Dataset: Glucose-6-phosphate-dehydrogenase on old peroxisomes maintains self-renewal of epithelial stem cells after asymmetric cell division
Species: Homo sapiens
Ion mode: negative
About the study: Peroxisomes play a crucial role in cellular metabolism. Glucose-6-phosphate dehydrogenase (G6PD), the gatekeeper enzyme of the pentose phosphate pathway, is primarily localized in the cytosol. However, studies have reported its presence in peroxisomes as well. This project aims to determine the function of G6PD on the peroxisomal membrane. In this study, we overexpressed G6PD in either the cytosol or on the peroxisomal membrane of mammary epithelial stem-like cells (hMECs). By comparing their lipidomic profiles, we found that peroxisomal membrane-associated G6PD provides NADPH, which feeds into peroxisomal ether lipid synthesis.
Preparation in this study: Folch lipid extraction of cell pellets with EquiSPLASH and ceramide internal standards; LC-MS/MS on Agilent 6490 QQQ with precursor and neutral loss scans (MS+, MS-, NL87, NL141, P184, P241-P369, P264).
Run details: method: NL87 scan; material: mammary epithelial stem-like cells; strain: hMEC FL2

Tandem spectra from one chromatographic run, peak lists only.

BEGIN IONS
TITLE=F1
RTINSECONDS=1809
711.900 100
719.300 100
721.800 99
738.000 100
747.900 99
777.700 100
808.300 99
813.500 100
834.500 100
837.100 100
847.000 100
863.000 100
864.100 100
866.800 100
892.800 100
902.600 99
906.400 100
916.100 100
END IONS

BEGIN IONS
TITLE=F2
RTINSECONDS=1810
703.200 78
707.100 78
730.400 77
742.900 77
752.800 77
779.900 77
802.500 77
818.400 77
838.200 78
844.500 77
845.600 77
854.500 77
866.000 78
874.100 77
881.600 100
884.100 78
890.600 77
917.700 78
END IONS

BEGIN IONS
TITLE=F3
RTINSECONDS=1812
711.800 91
718.000 91
744.000 91
744.800 100
754.900 91
764.800 91
773.600 91
783.600 91
784.600 91
793.400 91
817.200 91
820.700 91
823.100 91
876.400 91
895.200 91
896.300 91
899.900 91
918.700 91
END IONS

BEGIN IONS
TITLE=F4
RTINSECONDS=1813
716.700 96
756.400 96
758.800 97
759.800 96
766.100 96
784.900 96
788.900 96
804.800 96
808.500 97
874.000 96
880.400 96
881.400 96
890.300 96
891.300 96
893.800 96
894.700 100
903.900 96
906.400 96
END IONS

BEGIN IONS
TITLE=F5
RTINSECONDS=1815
707.900 100
747.400 99
751.200 100
753.500 99
760.000 99
783.500 100
805.900 99
809.500 99
825.900 99
843.100 99
846.700 100
855.400 99
861.700 99
865.300 99
875.200 99
881.500 99
882.700 99
911.200 99
END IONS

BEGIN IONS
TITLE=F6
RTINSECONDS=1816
702.700 97
715.100 96
726.000 96
735.000 96
738.400 96
744.700 97
764.500 96
794.200 96
798.200 96
801.700 97
811.500 97
824.000 96
848.500 100
850.100 96
853.900 96
892.300 98
897.100 96
909.500 96
END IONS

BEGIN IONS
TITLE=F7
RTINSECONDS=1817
730.000 89
737.300 89
753.400 89
756.000 89
775.900 89
789.600 89
815.500 89
821.700 89
835.200 89
842.300 90
848.800 100
851.400 89
857.400 100
881.000 89
888.400 89
892.200 89
904.700 89
911.800 89
END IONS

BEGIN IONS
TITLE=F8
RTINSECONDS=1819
714.600 86
715.700 86
718.200 86
735.500 86
748.200 87
755.400 87
768.000 86
774.100 86
790.300 87
807.600 86
837.200 86
879.800 86
891.200 100
899.600 86
902.100 87
903.200 86
905.700 86
912.000 86
END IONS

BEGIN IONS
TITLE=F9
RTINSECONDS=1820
710.600 84
739.300 84
749.200 84
759.000 85
764.600 100
765.300 85
775.400 84
795.100 84
798.900 84
802.500 84
814.800 84
824.800 85
835.900 84
870.600 85
890.500 84
900.200 85
914.000 84
916.500 84
END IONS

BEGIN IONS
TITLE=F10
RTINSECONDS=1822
707.500 88
721.400 88
737.400 88
753.600 88
757.200 88
764.600 88
793.200 89
797.100 88
804.200 88
807.600 89
820.500 88
833.200 88
836.800 88
849.100 88
853.100 89
910.800 100
912.400 88
914.900 88
END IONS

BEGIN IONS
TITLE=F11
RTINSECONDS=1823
702.400 94
703.500 94
712.300 95
725.600 94
732.100 95
742.000 95
778.000 94
779.100 94
797.700 95
818.700 95
819.200 100
831.300 94
838.500 95
847.300 94
851.200 94
873.400 95
904.300 95
907.000 95
END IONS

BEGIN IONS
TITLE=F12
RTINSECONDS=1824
701.500 100
707.200 99
711.100 98
728.100 99
730.800 98
746.800 98
754.200 99
774.100 99
802.800 98
826.200 99
828.600 99
829.800 99
832.300 98
842.300 99
849.500 99
869.300 99
888.000 99
917.900 98
END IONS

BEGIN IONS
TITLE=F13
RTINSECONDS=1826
708.400 93
709.500 93
730.000 100
758.000 94
767.900 93
777.800 93
784.100 94
785.100 94
801.300 94
805.000 94
813.700 94
860.700 94
873.200 94
877.000 94
879.500 94
880.600 94
890.400 93
919.000 93
END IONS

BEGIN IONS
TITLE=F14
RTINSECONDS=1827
724.100 99
726.600 99
736.600 99
762.600 99
780.000 99
792.400 99
796.200 99
829.500 99
835.800 99
839.400 99
858.200 99
868.100 99
874.300 99
884.300 99
904.100 99
907.900 99
914.100 99
916.200 100
END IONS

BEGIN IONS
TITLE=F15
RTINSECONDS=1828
708.400 100
712.200 100
724.600 99
735.500 99
751.600 99
755.200 100
771.200 99
773.800 99
787.300 99
814.400 99
820.600 99
834.100 99
846.800 99
870.300 99
879.000 99
888.900 99
892.500 99
898.900 99
END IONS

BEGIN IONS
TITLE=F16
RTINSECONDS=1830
713.000 95
723.800 95
732.600 94
752.300 95
765.700 95
782.800 95
785.400 95
802.600 95
821.200 95
844.600 95
875.100 96
880.600 94
890.500 95
900.300 95
907.200 100
909.800 97
910.300 95
917.600 95
END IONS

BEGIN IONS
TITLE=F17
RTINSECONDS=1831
704.900 86
708.600 86
736.100 100
741.000 86
767.900 86
783.900 86
809.800 86
813.500 86
816.100 87
829.400 86
846.700 87
849.200 86
865.400 86
885.200 86
892.500 86
895.000 86
914.900 86
918.700 86
END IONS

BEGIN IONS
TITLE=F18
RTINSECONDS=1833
702.300 62
717.700 100
722.100 62
725.600 62
732.000 62
751.700 62
752.800 62
765.500 62
772.800 64
781.400 62
791.100 62
792.300 62
828.800 63
876.800 65
887.200 62
899.700 62
909.500 62
913.000 62
END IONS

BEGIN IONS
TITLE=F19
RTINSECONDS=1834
737.600 100
751.000 99
766.100 100
776.100 99
779.600 99
785.900 100
809.400 99
815.500 99
826.500 99
835.300 99
856.100 100
874.700 99
878.300 99
882.000 99
897.900 100
904.100 99
908.900 99
914.000 99
END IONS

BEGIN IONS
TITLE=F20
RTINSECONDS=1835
701.800 99
711.700 99
722.600 99
748.400 99
751.200 99
754.700 99
762.000 99
765.500 99
770.800 100
774.400 99
781.700 99
820.100 99
841.000 99
853.600 99
859.700 99
869.500 99
879.400 100
900.100 99
END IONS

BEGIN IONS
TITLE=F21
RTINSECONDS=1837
703.900 99
710.100 99
716.400 99
720.200 100
729.900 99
736.100 99
739.900 99
747.100 99
755.800 99
765.600 99
819.600 99
822.300 99
832.100 99
838.300 100
844.500 99
864.300 100
878.000 99
894.000 100
END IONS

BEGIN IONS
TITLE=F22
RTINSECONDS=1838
702.300 99
721.000 100
722.000 99
731.900 100
744.300 99
760.400 99
770.300 99
771.400 99
775.000 99
791.100 99
801.000 99
817.000 99
839.400 100
872.400 99
882.400 100
892.100 99
908.300 99
909.600 99
END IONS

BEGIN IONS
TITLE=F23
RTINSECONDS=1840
706.000 100
707.000 99
715.800 99
729.300 99
735.500 99
755.200 99
756.300 99
759.800 99
765.100 100
784.800 99
788.400 99
808.000 99
824.300 100
835.400 100
844.100 99
862.700 99
883.500 100
914.100 100
END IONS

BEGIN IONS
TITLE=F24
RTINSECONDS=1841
718.400 97
730.400 90
741.300 90
770.800 90
779.600 90
802.800 90
810.400 100
829.000 90
848.700 90
852.300 90
858.500 90
868.300 90
878.300 90
888.200 90
895.400 90
899.000 90
911.500 90
918.700 90
END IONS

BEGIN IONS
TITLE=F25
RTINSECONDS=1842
705.300 98
718.800 98
722.300 98
745.800 98
758.300 98
768.100 98
775.300 98
787.800 98
794.100 98
795.100 100
833.600 98
837.600 98
853.400 98
857.100 98
864.300 98
880.300 98
893.900 98
902.700 98
END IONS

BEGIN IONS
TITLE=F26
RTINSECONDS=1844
709.900 99
711.100 99
720.900 99
730.800 99
750.600 99
763.100 100
769.100 99
818.500 99
839.300 99
869.000 99
871.500 99
877.700 99
881.300 99
887.400 99
897.600 100
907.300 99
908.400 99
918.300 99
END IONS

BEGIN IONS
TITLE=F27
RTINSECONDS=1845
715.700 99
724.500 99
728.100 99
735.400 99
737.900 99
754.100 99
774.900 99
787.400 99
803.400 100
814.400 99
833.000 100
834.100 100
843.900 99
850.100 99
852.700 100
856.200 100
882.200 100
915.400 99
END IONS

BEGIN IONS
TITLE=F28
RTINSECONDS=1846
716.700 95
729.100 95
739.000 95
748.900 95
759.800 95
778.400 95
781.900 95
788.400 95
798.200 95
809.200 95
819.000 95
828.900 95
837.700 95
851.400 95
860.500 100
894.200 95
896.900 95
906.700 95
END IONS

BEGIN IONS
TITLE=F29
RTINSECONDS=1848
701.700 96
705.300 96
714.100 97
725.000 96
743.700 96
744.800 96
753.600 97
763.500 96
774.300 96
803.900 97
812.800 96
822.500 96
836.100 96
842.300 96
852.200 97
875.800 96
881.800 100
902.600 97
END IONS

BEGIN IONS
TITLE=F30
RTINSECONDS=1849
708.900 87
715.100 88
749.500 86
758.200 86
769.200 86
807.600 86
828.400 86
843.200 86
847.000 86
866.700 86
867.800 87
868.400 100
876.600 86
886.400 87
887.600 86
897.400 87
900.000 87
919.700 86
END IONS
